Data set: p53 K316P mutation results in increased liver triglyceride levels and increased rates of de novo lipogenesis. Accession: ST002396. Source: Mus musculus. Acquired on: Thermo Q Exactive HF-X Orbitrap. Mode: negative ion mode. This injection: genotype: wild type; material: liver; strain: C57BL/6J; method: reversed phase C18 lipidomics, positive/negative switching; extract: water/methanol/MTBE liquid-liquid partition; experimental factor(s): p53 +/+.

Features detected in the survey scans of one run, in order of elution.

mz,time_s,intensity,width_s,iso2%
863.5999,1023,2.1e5,19,-
354.2041,1023,1.6e5,17,-
445.0104,1023,1.5e5,11,-
282.9815,1023,1.2e5,33,-
886.9436,1023,1.1e5,16,-
815.8614,1024,2.4e5,107,-
857.9088,1024,2.2e5,51,-
267.1441,1024,2.0e5,97,-
1825.2455,1024,2.0e5,7,-
1765.9455,1024,1.4e5,13,-
485.0044,1024,1.3e5,38,-
487.0200,1024,1.3e5,43,-
268.9858,1024,1.1e5,17,-
1797.2169,1026,1.1e6,119,-
862.6194,1026,4.4e5,16,-
863.5450,1026,4.3e5,18,-
673.4825,1026,2.1e5,131,-
332.9980,1026,1.5e5,54,-
1054.1277,1026,1.4e5,20,-
683.0449,1026,1.3e5,21,-
525.0178,1027,3.1e5,6,-
787.8292,1027,2.9e5,46,-
898.6067,1027,2.9e5,76,-
515.0335,1027,1.6e5,49,-
855.5977,1027,1.5e5,34,-
899.9559,1027,1.5e5,27,-
843.0665,1027,1.4e5,23,-
216.9893,1027,1.1e5,10,-
483.0075,1027,1.0e5,8,-
365.2368,1027,8.6e4,10,-
1799.1112,1029,7.4e5,10,68
862.5965,1029,4.4e5,8,-
313.0481,1029,1.7e5,11,-
300.9915,1029,1.6e5,16,-
358.9949,1029,1.4e5,21,-
304.9836,1029,1.3e5,21,-
985.0521,1029,1.3e5,8,-
255.2332,1029,1.2e5,14,-
380.9974,1030,1.5e5,43,-
305.0029,1030,1.2e5,26,-
